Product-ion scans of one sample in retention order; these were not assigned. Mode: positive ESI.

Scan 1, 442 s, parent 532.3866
89.0541 268
121.0671 83
133.0817 111
147.0415 62
149.0950 39
159.1125 81
165.1001 78
177.0979 83
179.1252 60
188.0729 53
195.1263 55
233.1992 46
242.9442 72
249.0267 44
266.9918 42
277.2153 159
277.2483 55
290.0341 72
368.8940 44
403.2329 307
414.3377 44
436.9431 53
437.2434 42
439.0008 42
450.9933 39
453.5178 74
468.9250 46
469.2232 46
481.2611 44
490.8510 53
491.0478 46
494.0062 44
515.2448 44
515.3553 448
516.3535 46
532.3886 999

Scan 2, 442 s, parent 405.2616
167.0923 80
213.0577 105
260.9706 90
321.1331 65
329.0923 87
362.1630 112
400.9831 62
405.2659 999

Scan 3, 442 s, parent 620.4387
88.0419 63
89.0564 280
119.0438 63
121.0635 44
121.1003 57
131.0598 53
133.0817 231
134.0908 69
137.0548 42
165.0879 111
177.1129 55
183.0970 55
191.1089 63
232.0865 55
257.1372 61
259.2036 93
270.9330 46
277.1900 46
277.2196 151
280.1673 44
303.2254 44
398.2453 44
423.2693 46
453.3256 46
491.2928 53
492.2427 46
495.9052 59
506.7907 48
559.1375 53
578.1069 42
587.2751 63
603.4147 280
604.4255 158
605.4106 97
617.3996 46
620.4416 999

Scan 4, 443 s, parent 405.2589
216.7867 43
237.9047 67
266.9212 74
276.1486 110
279.0151 149
315.0932 59
328.9955 55
344.0139 59
363.0076 71
373.0851 78
405.2648 999

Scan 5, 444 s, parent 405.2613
149.0057 107
155.1062 53
184.9737 117
277.0964 100
315.9156 60
329.1827 57
332.8826 43
338.0940 97
340.8844 60
382.7844 80
405.2652 999

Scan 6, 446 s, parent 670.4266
87.0399 67
133.0821 242
136.0780 103
213.1069 127
215.0900 71
218.0735 155
224.9389 83
226.9291 91
227.1146 115
227.9568 75
232.0959 79
238.0200 99
242.9831 87
244.1279 67
277.2220 95
305.2002 75
331.1741 83
372.8958 83
375.1903 67
394.8329 87
399.9287 79
415.8659 67
419.2448 111
440.9119 79
470.8076 87
470.9648 67
484.9034 67
491.1886 83
508.8720 79
522.6177 79
558.9180 75
562.8889 83
585.9507 71
666.4948 87
667.4476 87
670.4296 999

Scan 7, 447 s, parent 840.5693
147.0819 107
189.0715 88
212.7887 131
216.0935 88
233.1844 159
277.2154 183
278.2149 84
288.9112 64
306.2446 72
326.8625 84
333.0081 96
361.1970 88
400.2643 80
434.8973 88
438.9908 72
494.8671 80
508.3032 68
514.3736 64
524.8394 64
524.9626 72
528.8201 123
571.8932 72
644.2537 100
669.6940 76
687.6716 115
722.7639 147
746.6555 88
772.4531 72
780.4316 135
797.3846 84
823.4577 115
823.5281 68
824.5004 88
836.0087 68
838.5591 80
840.5786 999

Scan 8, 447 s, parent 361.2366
104.9766 80
128.0946 108
167.0215 66
201.9344 84
250.9404 115
285.8312 66
294.8466 90
298.8737 84
315.1895 49
321.1329 139
324.1849 90
352.1651 111
359.2061 122
361.2392 999

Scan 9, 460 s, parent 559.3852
89.0546 518
90.0589 69
107.0672 60
121.0619 229
122.0636 69
131.0671 106
133.0855 398
134.0866 155
135.1285 74
147.0796 134
149.0994 171
163.1023 81
165.0889 351
177.1097 294
221.1402 123
223.1540 67
227.0594 72
233.1919 416
235.1352 67
243.1452 79
277.2155 169
278.2228 113
303.2283 74
304.2470 67
321.2433 305
341.1979 65
342.2015 65
365.7129 76
403.2303 83
404.2351 79
409.2832 65
447.2584 351
448.2698 146
488.2953 67
496.8210 62
559.3897 999

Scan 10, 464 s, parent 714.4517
130.9821 22
156.0694 28
185.0757 20
199.0962 52
202.0804 23
243.1187 28
246.1073 20
271.1476 57
277.2123 31
350.1771 25
375.1963 33
382.8051 20
392.8823 20
463.2458 63
507.2832 41
553.7522 23
641.3595 79
675.3771 20
694.4827 40
710.5010 26
711.5029 50
714.4485 999

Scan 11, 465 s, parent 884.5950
87.0313 48
89.0541 137
121.0677 98
133.0863 112
150.0755 46
163.1072 46
165.0904 48
177.1140 52
178.1061 50
179.1120 67
191.0446 54
209.1092 50
215.0843 79
233.1923 179
277.2205 214
293.2001 69
357.1776 48
392.9418 46
428.2213 54
437.0344 48
453.3232 54
539.8739 65
551.3017 125
558.6395 48
630.8400 46
643.2136 65
691.2744 48
698.4037 73
715.8688 46
732.0051 48
792.1237 54
867.5599 90
867.6196 52
882.1403 62
882.5896 52
884.5980 999

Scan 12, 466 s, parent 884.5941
89.0558 59
131.0602 34
133.0884 127
135.1163 32
147.0790 47
147.1155 34
149.1060 50
164.1146 39
168.0397 41
171.0581 48
177.1042 34
209.1163 34
233.1912 41
233.2140 44
258.8600 42
259.2012 48
277.0619 32
277.2135 98
278.2152 59
287.0819 41
303.2280 34
345.0475 37
429.2265 38
463.8563 37
493.3330 32
552.9525 34
698.5909 44
734.9802 34
746.7471 45
748.0638 35
790.7405 42
841.0811 32
867.5533 94
868.5463 35
882.5621 44
884.5950 999

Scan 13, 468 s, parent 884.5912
80.9432 40
87.0384 51
89.0556 196
119.0789 42
133.0828 172
149.1327 42
165.0863 60
171.0519 53
177.1164 64
233.1951 77
248.2074 64
254.1552 49
259.2110 60
276.7365 38
277.2168 55
287.1408 38
288.8713 55
379.2351 40
429.0418 36
487.2267 55
599.3799 64
620.7646 36
630.7705 74
685.8608 60
713.4333 64
723.8015 38
729.2910 38
817.4685 53
840.9914 42
850.4922 38
861.5996 38
867.5712 145
868.5027 62
868.5720 70
869.5700 72
884.5844 999

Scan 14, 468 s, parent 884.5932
89.0570 81
101.0514 41
121.0633 65
133.0837 38
135.1200 43
137.1007 38
176.1501 33
177.1124 43
191.1037 48
226.9509 40
229.1505 34
233.1909 129
266.1645 57
277.2175 155
278.0706 40
278.2214 33
321.2357 83
359.2014 33
380.9628 33
424.1723 62
435.2188 33
533.6299 38
549.7795 40
551.2974 34
626.9447 36
685.1409 46
693.8837 43
756.4332 55
769.9039 43
776.9991 38
834.8428 34
840.6574 62
852.7626 34
867.5693 76
868.5651 34
884.5876 999

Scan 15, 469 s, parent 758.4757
89.0559 34
142.9303 16
168.1112 18
172.0644 28
188.0604 35
199.0931 52
243.1007 16
245.1045 20
249.1248 23
271.1610 21
277.2139 33
278.1761 20
287.1474 37
303.1413 27
375.2050 41
377.1828 23
415.8317 27
416.8415 18
419.2261 23
435.2237 31
479.2424 24
481.2393 21
502.8206 28
507.2649 48
524.2654 17
640.8160 25
685.3689 42
729.2209 18
741.6989 21
746.5945 17
754.5263 48
754.8192 17
755.4265 19
755.5258 48
756.5416 27
758.4728 999

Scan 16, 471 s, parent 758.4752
89.0586 27
115.0729 22
147.0681 20
164.1061 16
171.0602 34
172.0646 16
173.0623 16
199.0919 37
215.0929 23
218.0787 17
232.0961 30
233.1717 20
243.1255 17
246.1077 16
259.1928 22
309.1317 18
315.1837 34
331.1775 34
361.2357 23
403.2337 37
436.2265 18
439.8444 21
468.0576 30
479.2536 16
507.2798 43
523.2723 22
662.7080 19
668.0203 37
685.3862 20
737.4995 27
754.5203 51
754.8896 18
755.5264 85
756.5291 31
756.9623 27
758.4747 999

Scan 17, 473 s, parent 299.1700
109.0976 53
110.0976 60
163.0273 81
197.9915 78
198.9865 71
242.1597 88
250.9873 67
253.7928 53
255.7352 49
265.0329 102
266.9969 81
281.1000 78
283.0188 141
283.1813 226
292.9453 74
299.1676 999

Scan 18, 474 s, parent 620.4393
89.0549 120
91.0476 13
115.0536 16
121.0642 74
133.0844 168
135.0810 18
147.0782 25
149.0939 42
150.0639 26
155.0677 16
161.0932 14
165.0902 59
177.1124 63
178.1329 17
199.0953 20
209.1170 16
215.0928 17
221.1382 35
231.1773 16
233.1894 145
234.1929 49
259.2090 18
277.2181 229
278.2144 33
321.2433 27
403.2414 17
453.3253 16
453.8682 13
491.2871 41
492.2798 14
534.6766 17
603.4127 244
604.4135 126
605.4271 21
606.4043 15
620.4413 999

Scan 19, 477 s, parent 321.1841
89.0565 599
123.1104 714
155.9755 571
163.0255 599
163.1076 514
169.0288 999
189.0493 628
206.9667 457
224.9346 514
270.8289 714
275.2047 857
293.0170 657
319.2247 799

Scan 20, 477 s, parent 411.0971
80.0494 113
89.0516 81
177.1068 58
182.0844 103
199.8810 100
202.9461 64
221.1412 97
222.9788 93
225.0455 87
227.1255 42
268.1466 106
288.9703 58
303.1405 52
325.0312 74
331.2226 55
350.0129 55
363.8373 68
365.7201 84
370.0225 97
381.1787 74
387.2317 68
388.9176 45
409.0811 84
409.2352 532
409.2890 74
411.0945 999

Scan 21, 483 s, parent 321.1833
116.9796 78
145.0183 74
162.1320 74
177.0057 82
207.0510 148
208.1106 129
220.9032 62
235.9913 43
246.9904 82
251.0831 105
266.9018 101
277.0980 129
285.1391 109
289.1399 113
296.8906 70
298.0298 78
299.1071 137
310.1273 125
321.1848 999

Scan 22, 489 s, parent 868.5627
115.0383 87
188.9320 111
193.1026 59
211.1313 101
219.1217 59
222.1928 49
231.1633 80
246.1062 55
256.0808 66
267.1645 69
271.1095 69
277.2272 146
309.2108 66
420.7703 69
428.7869 52
448.2170 69
487.9784 76
528.0248 49
583.8982 73
585.4126 87
624.8252 66
655.8949 94
659.3972 59
682.7883 108
696.3522 52
725.7651 94
729.3846 52
757.0932 97
769.7147 55
773.6831 104
797.6176 69
801.5034 111
802.4195 52
803.0043 83
863.4839 66
868.5648 999

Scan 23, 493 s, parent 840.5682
89.0582 52
95.0835 37
133.0608 37
133.0809 93
147.0800 54
163.0885 37
171.0657 32
175.0987 40
177.1080 71
193.1202 39
209.1145 76
233.1818 76
234.1941 93
259.1523 57
275.2478 44
277.2184 221
301.1774 51
303.2217 35
321.2524 42
377.8899 35
409.2905 54
410.2222 61
442.8200 35
534.8795 46
586.4072 46
770.1838 37
783.0954 37
788.5526 34
823.5283 83
824.5320 44
825.5480 52
831.2305 46
831.6166 34
836.9330 32
838.5859 34
840.5629 999

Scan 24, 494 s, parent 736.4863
89.0536 222
121.0671 143
131.0679 86
149.0918 57
155.0273 49
163.1091 49
177.1079 114
178.1121 71
191.1041 45
205.1081 71
209.1256 43
233.1959 167
259.1985 43
265.1790 75
276.2049 73
277.2210 135
278.2227 51
288.8692 43
319.2314 47
321.2507 47
327.2011 45
347.2534 45
353.2227 65
364.2545 59
397.2498 55
435.2020 45
442.8590 45
475.2815 53
524.8085 51
535.3295 55
568.2213 49
610.2097 51
628.8378 47
664.8871 43
670.4459 61
736.4891 999

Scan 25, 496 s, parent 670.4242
144.0793 21
150.0968 21
165.0842 20
170.0927 23
171.0577 38
172.0725 34
215.0923 51
233.0042 29
243.1123 67
246.1078 46
262.1054 64
263.1088 24
276.1220 27
277.2170 26
332.1729 35
333.8941 21
389.1851 23
391.1971 31
407.8987 21
419.2217 28
423.2039 22
435.2264 27
446.8113 22
476.8132 21
487.8164 22
505.9813 27
546.1216 22
562.2892 25
597.3233 40
611.1672 29
647.2037 21
648.0969 24
650.4486 25
667.4795 33
668.7698 21
670.4248 999

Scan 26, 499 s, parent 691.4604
117.0879 166
121.0622 999
133.0832 712
147.0690 444
149.0921 389
167.1047 213
173.0910 204
175.0772 176
177.0995 370
187.1523 278
196.1193 176
205.1051 204
213.0120 185
233.1788 333
233.2156 204
255.1547 240
259.1946 213
277.2180 684
278.2207 240
302.9104 176
312.2052 240
321.2478 166
367.2054 222
423.0345 194
449.6989 213
478.1579 185
505.8545 222
538.7300 213
551.1381 287
563.3639 176
580.3342 176
604.4680 240
604.6147 268
608.3428 194
669.4357 176
691.4686 518

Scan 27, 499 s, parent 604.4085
89.0543 87
91.0577 20
121.0644 30
131.0797 19
133.0832 97
135.1132 17
146.0890 27
150.0608 27
161.0815 24
164.1157 23
177.1083 111
178.1074 29
191.0967 30
211.1308 29
233.1818 18
233.1977 24
234.1967 30
239.1450 31
247.2081 24
277.2229 71
278.2173 39
303.2275 19
309.1942 19
315.1708 17
321.2418 67
324.2035 24
367.2886 19
403.2171 29
409.3007 19
491.2916 71
515.3525 18
517.0791 20
536.7603 22
559.3722 46
560.4042 39
604.4078 999

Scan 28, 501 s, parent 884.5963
89.0557 218
115.0448 86
133.0901 143
137.0851 131
148.0499 64
163.0156 71
174.0537 83
175.1079 90
177.1270 71
233.1889 94
234.1913 75
255.0927 68
277.2076 289
314.2679 68
321.2362 105
411.3023 71
418.7686 75
460.8340 75
515.3618 83
638.8777 94
644.0967 101
647.4379 86
647.8851 75
661.3723 71
683.3464 94
685.1838 128
698.6403 79
736.6483 105
752.8580 94
777.9457 68
788.9531 79
795.1348 113
867.5697 94
880.2510 90
883.0648 101
884.5906 999

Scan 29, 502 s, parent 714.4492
89.0570 30
127.0322 91
133.0891 23
139.0743 35
144.0352 28
149.0134 26
155.0557 22
171.0662 105
177.0988 37
178.1294 22
199.1128 22
217.1095 24
218.0748 25
220.1478 22
227.1229 21
243.1189 22
271.1536 42
287.1552 55
331.1668 29
332.0285 22
336.1504 22
347.1794 27
360.1954 27
369.1681 22
432.8911 28
463.2534 58
479.2475 58
601.3194 36
602.3860 27
628.7540 27
641.3461 27
666.7111 124
695.0588 26
711.4044 60
711.5185 59
714.4478 999

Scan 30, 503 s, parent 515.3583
89.0540 654
91.0529 162
93.0607 235
121.0578 859
122.0635 154
131.0702 162
133.0811 617
149.0977 147
155.0591 250
165.0893 360
166.0906 162
175.1040 301
193.1266 191
209.1142 294
217.1678 176
221.1349 176
221.1616 198
233.1905 999
265.1583 191
277.2166 646
315.1618 162
321.2430 213
358.2180 220
359.2047 198
376.9559 176
403.2310 676
414.8668 154
450.1924 176
451.2914 162
452.7717 162
457.2007 176
466.2469 198
471.3334 353
471.3517 419
478.2835 228
515.3639 654

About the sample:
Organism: Citrus sinensis
Instrument: maXis 4G
Extract: ethanol (100%)
Material: leaf
Data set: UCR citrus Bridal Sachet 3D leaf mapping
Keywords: citrus, orange, HLB, greening, leaf
